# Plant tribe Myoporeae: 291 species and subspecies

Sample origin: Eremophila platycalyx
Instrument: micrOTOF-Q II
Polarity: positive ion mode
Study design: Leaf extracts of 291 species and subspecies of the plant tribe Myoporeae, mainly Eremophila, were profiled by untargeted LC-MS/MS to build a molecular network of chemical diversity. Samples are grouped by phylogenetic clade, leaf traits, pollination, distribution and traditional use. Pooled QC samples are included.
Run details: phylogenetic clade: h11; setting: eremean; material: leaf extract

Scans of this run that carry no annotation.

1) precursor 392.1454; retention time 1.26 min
VS 50-100%:
149.059; 177.055; 195.065
S 15-50%:
167.070; 121.064
M 4-15%:
213.075; 150.061; 178.055; 196.072; 85.028
W 0-4%:
159.050; 145.050; 179.076; 93.067; 97.031; 81.072; 168.074; 131.048

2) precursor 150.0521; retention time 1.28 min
VS 50-100%:
77.038; 91.055
S 15-50%:
93.070; 121.063; 103.055
M 4-15%:
105.044; 78.044; 79.059; 95.048; 122.064; 96.053; 81.032; 92.058; 102.042; 81.068; 65.039; 131.059

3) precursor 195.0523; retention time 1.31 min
VS 50-100%:
121.064
S 15-50%:
91.054; 77.039; 93.069; 103.054; 149.060
M 4-15%:
122.065; 81.032; 79.053; 131.048; 81.070; 105.042; 104.058; 94.072
W 0-4%:
177.054; 95.052; 160.051; 65.037

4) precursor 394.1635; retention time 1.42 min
VS 50-100%:
179.070
S 15-50%:
197.082; 215.092; 161.060; 135.083; 195.061; 177.055
M 4-15%:
133.064; 167.068; 149.065; 121.068; 97.027; 180.074; 151.077; 85.029; 152.081; 177.142; 145.053

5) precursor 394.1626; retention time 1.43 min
VS 50-100%:
179.071
S 15-50%:
197.081; 215.092; 149.057; 135.082; 195.061
M 4-15%:
161.060; 177.057; 133.064; 151.076; 150.064; 149.098; 180.076; 145.045; 178.064; 85.032; 216.095; 296.074

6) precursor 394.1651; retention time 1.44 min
VS 50-100%:
179.071
S 15-50%:
197.079; 215.094; 149.058
M 4-15%:
135.082; 180.074; 161.057; 151.074; 216.087; 195.069; 133.067; 97.029; 85.030; 109.062; 81.069
W 0-4%:
177.059; 125.059; 136.079

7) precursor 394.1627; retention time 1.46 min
VS 50-100%:
179.070
S 15-50%:
215.091; 197.082; 135.079; 149.060; 180.076
M 4-15%:
161.058; 151.076; 85.028; 177.055; 133.065; 109.060; 161.095; 195.068; 162.068; 198.104; 137.056; 136.076

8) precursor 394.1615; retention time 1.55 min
VS 50-100%:
179.069
S 15-50%:
215.091; 197.084; 151.075
M 4-15%:
161.058; 135.079; 180.072; 81.069; 177.051; 149.060
W 0-4%:
85.026; 109.065; 145.063; 133.068; 137.069; 195.068; 216.096; 162.060

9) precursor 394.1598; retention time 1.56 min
VS 50-100%:
179.070
S 15-50%:
215.091; 197.080; 180.074
M 4-15%:
135.078; 151.079; 161.059; 149.057; 85.027; 145.052; 195.067; 81.069; 133.064; 167.070
W 0-4%:
198.084; 177.054; 91.049; 216.087

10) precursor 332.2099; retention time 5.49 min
VS 50-100%:
118.064; 314.217
S 15-50%:
192.107; 146.094; 119.072; 188.110; 107.086; 144.082; 132.077; 149.071; 156.077; 171.114; 175.038; 120.083; 174.098; 133.098; 174.145; 283.212

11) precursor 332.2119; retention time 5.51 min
VS 50-100%:
314.211; 118.064
S 15-50%:
284.199; 315.228; 296.234; 93.069; 174.094; 120.077; 162.089; 175.102; 123.117; 192.104; 163.107; 69.030; 107.094; 146.106; 238.159; 130.070

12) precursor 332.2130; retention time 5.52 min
VS 50-100%:
118.065; 314.209
S 15-50%:
192.101; 146.099; 119.067; 174.091; 315.214; 123.117; 188.103; 284.200
M 4-15%:
120.078; 262.177; 93.070; 254.183; 164.110; 275.011; 122.041; 259.165

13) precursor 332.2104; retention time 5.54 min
VS 50-100%:
118.066; 314.208; 146.097
S 15-50%:
174.092; 192.099; 315.214; 284.198; 107.084; 296.203; 106.064; 119.073; 162.087; 262.177; 95.082; 117.054; 123.118; 256.173; 238.159

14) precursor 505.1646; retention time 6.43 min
VS 50-100%:
147.044
S 15-50%:
179.066; 165.050
M 4-15%:
148.056; 291.109; 403.000; 161.057; 309.093; 119.045; 209.154; 460.224; 133.104; 93.065

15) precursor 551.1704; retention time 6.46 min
VS 50-100%:
177.055
M 4-15%:
178.058; 339.102; 195.079; 321.097; 340.118
W 0-4%:
163.077

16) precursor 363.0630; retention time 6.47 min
VS 50-100%:
348.050; 330.034; 302.038
S 15-50%:
348.113; 274.051; 349.052
M 4-15%:
179.135; 111.078; 205.106; 350.068

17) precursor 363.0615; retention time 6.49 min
VS 50-100%:
348.049; 302.038; 330.032
S 15-50%:
331.034; 303.048; 349.047
M 4-15%:
274.050; 313.026; 302.163; 229.054; 107.090; 95.086; 332.027; 347.040; 213.073; 161.144

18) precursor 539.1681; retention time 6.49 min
VS 50-100%:
179.070; 181.048; 197.080; 163.040
S 15-50%:
161.055
M 4-15%:
151.077; 180.073; 198.082; 151.050; 177.050; 89.069; 311.122; 207.104; 182.059

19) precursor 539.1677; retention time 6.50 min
VS 50-100%:
179.069
S 15-50%:
197.081; 163.039; 181.050
M 4-15%:
180.071; 151.074; 182.054; 133.064; 161.065; 198.083; 275.050; 81.068; 164.063; 169.098; 135.039; 147.040

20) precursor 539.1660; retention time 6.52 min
VS 50-100%:
179.071; 197.080; 181.048
S 15-50%:
163.038; 180.072; 182.052; 151.081
M 4-15%:
161.059; 133.060; 198.085; 109.069; 285.066; 135.075; 177.052; 199.076; 359.152; 377.113; 164.040

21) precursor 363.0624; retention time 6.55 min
VS 50-100%:
348.045; 330.035; 302.042
S 15-50%:
349.048; 274.047
M 4-15%:
331.034; 347.038; 303.045; 350.063; 332.042
W 0-4%:
153.017; 348.193; 333.059; 167.029; 179.071; 136.074

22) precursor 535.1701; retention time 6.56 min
VS 50-100%:
177.054
M 4-15%:
178.057; 179.070; 163.037; 339.113; 321.111; 181.065
W 0-4%:
149.091; 337.238

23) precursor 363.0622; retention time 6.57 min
VS 50-100%:
348.046; 330.036; 302.042
S 15-50%:
349.051; 274.046
M 4-15%:
331.039; 303.042; 347.043
W 0-4%:
166.028; 275.052; 319.037; 333.050

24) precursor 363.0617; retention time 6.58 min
VS 50-100%:
348.045; 330.037; 302.040
S 15-50%:
274.046
M 4-15%:
349.046; 331.041; 303.046; 347.047
W 0-4%:
319.046; 350.061; 153.016; 275.042; 318.042; 332.048; 333.053; 350.019

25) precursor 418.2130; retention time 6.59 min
VS 50-100%:
296.200; 118.064; 374.231; 314.208; 356.222
S 15-50%:
146.095; 234.109; 123.117; 174.089; 107.085; 297.203; 375.236; 357.224; 400.209; 315.216; 238.157; 332.219; 119.068

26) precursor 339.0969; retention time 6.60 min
VS 50-100%:
177.054
S 15-50%:
145.031
M 4-15%:
178.057; 179.079; 107.090; 85.029; 163.040; 81.040; 146.060; 162.985; 133.062; 147.112; 337.140; 161.081

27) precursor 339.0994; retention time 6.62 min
VS 50-100%:
177.053
S 15-50%:
145.028
M 4-15%:
81.036; 178.055; 117.032; 109.026; 89.044; 133.062; 321.095; 85.030; 163.043; 287.240; 213.154

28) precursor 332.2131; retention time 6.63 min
VS 50-100%:
192.099; 314.204
S 15-50%:
123.118; 107.082; 174.092; 315.212; 95.086; 106.061; 284.196; 118.069; 121.062; 121.098; 136.082; 200.109; 231.131; 124.118; 164.103

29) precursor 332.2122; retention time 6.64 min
VS 50-100%:
314.218; 120.078; 164.104
S 15-50%:
81.071; 238.156; 192.098; 107.083; 314.292; 109.059; 118.059; 151.119; 182.137; 175.107; 123.121; 167.080; 206.112; 159.117; 258.131

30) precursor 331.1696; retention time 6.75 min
VS 50-100%:
123.116; 120.079
S 15-50%:
81.071; 314.218; 93.066; 139.107; 107.085; 121.102; 187.151; 169.126; 164.102; 175.085; 82.070; 95.086; 190.147; 296.255; 105.938; 133.103
